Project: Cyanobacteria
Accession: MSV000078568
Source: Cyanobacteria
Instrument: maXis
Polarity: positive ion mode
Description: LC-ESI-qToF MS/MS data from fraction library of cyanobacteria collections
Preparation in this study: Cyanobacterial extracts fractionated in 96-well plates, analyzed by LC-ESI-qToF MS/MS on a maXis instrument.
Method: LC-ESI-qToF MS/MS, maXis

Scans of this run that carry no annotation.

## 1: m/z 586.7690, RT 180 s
583.7573(100)
586.7634(57)
584.2557(46)
584.7573(34)
308.1258(29)
150.0903(20)
327.0556(19)
578.2718(16)
574.7765(15)
585.2554(15)

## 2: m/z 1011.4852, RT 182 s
1011.4797(100)
1009.4651(15)
457.1946(13)
967.4631(12)
457.2360(11)
895.4349(11)
156.1409(11)
540.0123(11)
627.2115(11)
643.6718(11)

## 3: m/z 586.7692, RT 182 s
584.2563(100)
583.7589(89)
586.7654(54)
584.7584(37)
491.2022(27)
140.1068(21)
505.7168(19)
308.1292(18)
432.6773(18)
574.7552(18)

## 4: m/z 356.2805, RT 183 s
356.2787(100)
345.1549(12)
123.1164(12)
140.1442(11)
354.2327(7)
169.1024(5)
308.2333(5)
157.0724(5)
277.2234(5)
324.1324(5)

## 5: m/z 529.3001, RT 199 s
529.2963(100)
527.2834(20)
515.2404(7)
349.2381(6)
201.0798(6)
452.0966(6)
527.1583(5)
176.0171(5)
484.0631(5)
490.8872(5)

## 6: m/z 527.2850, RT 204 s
527.2833(100)
403.2537(4)
511.2595(4)
467.1240(4)
484.7281(4)
524.3054(4)
300.8497(4)
459.2897(4)
497.6796(4)
488.8350(4)

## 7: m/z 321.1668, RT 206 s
321.1659(100)
272.1268(21)
162.9706(10)
240.9871(9)
210.0681(9)
297.0644(7)
211.0616(6)
237.1653(6)
306.1162(6)
149.0292(6)

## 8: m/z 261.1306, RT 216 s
261.1296(100)
162.9736(11)
182.0756(7)
207.1046(7)
242.8943(7)
183.1164(6)
191.9876(6)
259.2208(6)
147.0074(6)
188.0207(6)

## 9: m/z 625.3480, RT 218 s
625.3439(100)
607.3334(22)
598.3515(13)
301.1120(12)
623.2303(11)
597.3442(11)
462.2202(11)
565.2093(11)
547.2000(10)
107.9826(10)

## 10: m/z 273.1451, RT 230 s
273.1427(100)
255.1394(9)
237.0425(9)
189.0946(9)
197.0782(9)
205.9403(8)
245.0919(8)
161.1315(8)
236.0783(8)
253.1079(8)

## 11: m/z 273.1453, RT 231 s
273.1436(100)
253.1112(10)
145.0976(7)
227.0837(7)
229.8663(7)
203.1085(7)
161.1013(7)
198.1163(7)
197.9454(6)
107.0890(6)

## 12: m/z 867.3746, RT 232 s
453.1664(100)
454.1680(36)
455.1674(12)
437.1894(11)
456.1725(9)
273.1462(8)
438.2002(6)
531.3066(6)
770.3110(6)
759.5444(6)

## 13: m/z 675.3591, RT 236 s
675.3565(100)
513.3002(9)
514.2997(5)
673.3288(3)
548.9144(3)
656.3707(3)
614.1462(3)
665.8080(3)
446.1034(3)
533.6393(3)

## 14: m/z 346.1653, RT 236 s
346.1639(100)
308.1354(8)
228.0623(8)
265.1258(7)
156.0364(7)
228.2066(7)
221.1180(7)
268.1301(7)
233.1913(6)
301.2224(6)

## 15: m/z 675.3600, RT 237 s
675.3554(100)
513.2990(13)
514.3098(3)
357.1603(2)
405.1422(2)
551.0570(2)
194.0807(2)
336.1815(2)
655.0728(2)
668.7440(2)

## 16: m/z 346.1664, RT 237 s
346.1631(100)
232.2169(11)
127.0366(9)
173.0147(9)
188.0398(9)
294.0841(9)
274.1339(9)
203.0262(8)
298.8921(8)
303.1981(8)

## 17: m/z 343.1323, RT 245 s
343.1324(100)
341.2091(15)
341.2639(10)
320.0854(9)
162.0981(9)
340.2844(9)
170.0198(9)
266.0193(9)
169.0351(8)
219.9575(8)

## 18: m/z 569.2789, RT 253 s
569.2750(100)
329.2700(24)
481.2271(17)
509.2504(12)
507.1815(11)
524.1788(10)
433.1097(10)
135.0576(10)
255.0940(10)
322.2863(10)

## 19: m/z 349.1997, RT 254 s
349.1968(100)
347.2167(9)
347.1834(9)
283.1434(7)
332.2339(7)
294.2447(6)
315.0459(6)
306.9455(6)
309.1427(6)
135.0484(6)

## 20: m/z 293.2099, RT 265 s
293.2074(100)
291.1932(19)
160.1331(14)
289.1764(7)
214.9164(6)
274.2130(6)
251.2023(5)
258.0460(5)
184.1330(5)
194.0336(5)

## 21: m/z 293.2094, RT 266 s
293.2081(100)
160.1338(15)
273.2201(10)
275.1969(10)
291.1904(8)
226.9521(5)
278.1788(5)
236.9386(5)
179.1015(4)
251.1173(4)

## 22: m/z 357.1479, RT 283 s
357.1443(100)
313.1769(24)
309.1741(14)
291.1631(11)
327.0270(10)
297.1776(10)
321.1903(10)
315.1907(9)
299.0848(9)
111.0694(9)

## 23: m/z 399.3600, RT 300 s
296.2942(100)
399.3554(35)
357.1516(16)
297.2960(9)
199.0922(8)
335.1894(8)
278.8893(8)
253.1648(7)
282.9890(7)
358.1479(6)

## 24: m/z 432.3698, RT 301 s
432.3682(100)
387.1501(21)
351.1295(12)
397.8718(11)
388.1525(11)
343.0396(10)
355.2742(9)
286.8017(9)
394.1587(9)
156.0364(9)

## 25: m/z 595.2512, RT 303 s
595.2452(100)
264.9705(37)
295.1925(36)
282.9787(18)
140.9869(17)
206.9635(16)
313.2024(12)
296.9923(11)
357.0550(11)
375.0199(11)

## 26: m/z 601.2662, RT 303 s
601.2623(100)
270.9851(13)
581.2635(4)
580.4279(3)
213.9657(3)
279.2021(3)
393.2569(3)
577.0189(3)
275.0474(3)
513.3072(3)

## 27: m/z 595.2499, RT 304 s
595.2457(100)
295.1964(28)
264.9680(25)
246.9577(20)
357.0137(14)
162.9351(13)
182.9980(13)
282.9793(12)
164.9845(12)
296.9994(10)

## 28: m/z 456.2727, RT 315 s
456.2685(100)
413.2557(7)
155.0981(6)
453.7727(6)
453.2515(6)
445.2484(5)
376.0918(5)
400.2455(4)
400.7513(4)
166.0956(4)

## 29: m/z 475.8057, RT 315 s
467.2910(100)
369.1403(96)
221.1338(77)
445.2798(76)
144.0804(72)
232.1227(69)
410.4470(69)
240.1074(68)
196.0402(67)
387.1498(67)

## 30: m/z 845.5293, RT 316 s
845.5200(100)
780.4131(6)
841.5916(5)
178.1172(5)
135.0090(5)
291.1900(5)
759.4671(5)
133.9842(5)
310.8454(4)
721.1102(4)
